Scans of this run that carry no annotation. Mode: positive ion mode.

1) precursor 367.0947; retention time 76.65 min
# +++ >30%
349.295, 340.195, 309.095
# ++ 5-30%
331.239, 325.277, 321.294, 308.217, 307.097, 279.240, 271.280, 159.071
# + <5%
350.200, 341.098, 339.149, 324.305, 297.345, 295.255, 280.221, 275.165, 268.294, 265.154, 261.314, 241.222, 219.249, 213.242, 179.219, 137.138, 123.097, 97.087

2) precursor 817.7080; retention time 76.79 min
# +++ >30%
183.997
# ++ 5-30%
799.798, 186.025, 185.019
# + <5%
800.783, 758.709

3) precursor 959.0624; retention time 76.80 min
# +++ >30%
959.062, 646.723
# ++ 5-30%
942.053, 941.051, 647.727, 632.708, 352.395
# + <5%
650.719, 350.378, 338.380

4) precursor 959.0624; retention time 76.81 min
# +++ >30%
942.243, 941.248, 646.854
# ++ 5-30%
647.880
# + <5%
899.488, 651.115

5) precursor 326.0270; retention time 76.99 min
# +++ >30%
309.356, 308.235, 267.135, 266.048
# ++ 5-30%
307.357, 295.360, 291.262, 290.300, 284.303, 282.172, 280.906, 268.143, 265.095, 264.230, 263.248, 253.253, 228.167, 226.235, 221.256, 212.243, 193.193, 183.132, 178.118, 165.074, 163.977, 151.170, 132.153, 126.140, 121.092, 84.078
# + <5%
273.101, 269.108, 255.198, 171.187, 140.072, 119.073

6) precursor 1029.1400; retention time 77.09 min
# +++ >30%
1012.148, 1010.774
# ++ 5-30%
1011.404, 1002.039, 994.198, 993.515, 985.374, 969.203, 967.354, 966.477, 951.025, 943.968, 940.903, 939.013, 868.062, 845.872, 843.867, 837.773, 810.016, 756.769, 728.852, 691.750, 658.699, 525.666, 420.351, 350.919, 331.016, 253.052, 239.256
# + <5%
999.203, 894.845, 875.796, 866.610, 848.915, 709.545, 579.589

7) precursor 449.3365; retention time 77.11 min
# +++ >30%
432.473, 431.364, 391.295, 291.224, 290.220, 142.085, 141.081
# ++ 5-30%
441.009, 433.320, 395.397, 389.298, 335.396, 309.210, 308.287, 289.241, 279.313, 193.165, 183.054, 143.187, 123.116, 100.108, 99.124, 85.105
# + <5%
419.356, 408.400, 407.390, 392.160, 390.081, 373.225, 345.391, 319.215, 257.716, 249.030, 173.216, 167.179, 151.090

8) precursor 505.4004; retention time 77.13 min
# +++ >30%
487.502
# ++ 5-30%
497.019, 495.870, 489.364, 488.477, 469.662, 447.396, 428.460, 421.384, 387.650, 249.214
# + <5%
501.394, 467.531, 450.764, 449.650, 446.307, 442.523, 433.395, 406.370, 394.125, 374.418, 361.254, 346.342, 345.223, 340.216, 333.370, 304.261, 281.176, 251.264, 241.272, 238.255, 221.051, 219.236, 183.076, 139.123, 109.128

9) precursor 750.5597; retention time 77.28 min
# +++ >30%
732.801, 731.945, 626.677, 390.344, 364.325, 185.056, 184.054
# ++ 5-30%
741.907, 733.752, 707.807, 697.598, 691.436, 690.709, 676.549, 674.651, 663.730, 632.535, 627.845, 612.572, 609.770, 596.229, 594.715, 533.932, 511.686, 479.492, 440.370, 427.651, 412.490, 399.493, 392.417, 387.333, 385.413, 366.243, 361.258, 338.652, 302.112

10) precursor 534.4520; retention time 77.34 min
# +++ >30%
517.601, 516.609, 458.451
# ++ 5-30%
526.461, 525.628, 499.320, 498.554, 495.995, 489.831, 488.402, 481.343, 476.422, 475.289, 474.390, 472.880, 462.205, 459.212, 454.428, 447.333, 446.690, 445.405, 439.513, 424.175, 406.462, 351.257, 350.387, 343.327, 309.931, 299.094, 237.232, 202.152, 123.039
# + <5%
492.262, 464.728, 417.276, 295.109

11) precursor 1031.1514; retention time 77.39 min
# +++ >30%
1014.212, 1013.289
# ++ 5-30%
994.762, 973.027, 954.806, 947.109, 943.762, 885.639, 877.674, 868.833, 837.837, 826.037, 822.885, 818.941, 789.420, 771.731, 756.823, 737.293, 715.253, 699.535, 631.577, 565.512, 504.465, 501.611, 454.023, 398.283, 337.314, 310.369, 253.259, 230.993
# + <5%
1003.086, 990.172, 987.341, 933.009, 307.182, 285.245

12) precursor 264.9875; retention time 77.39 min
# +++ >30%
224.979, 223.979, 222.977
# ++ 5-30%
264.987, 221.993
# + <5%
247.973, 207.977, 133.142, 132.139

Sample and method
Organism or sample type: Homo sapiens
Instrument: LTQ Orbitrap Velos
Sample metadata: time: 24 h; treatment: mock infection (no virus); material: primary lung fibroblasts; method: lipidomics LC-MS/MS, positive mode, HSS T3, LTQ Orbitrap Velos
Project: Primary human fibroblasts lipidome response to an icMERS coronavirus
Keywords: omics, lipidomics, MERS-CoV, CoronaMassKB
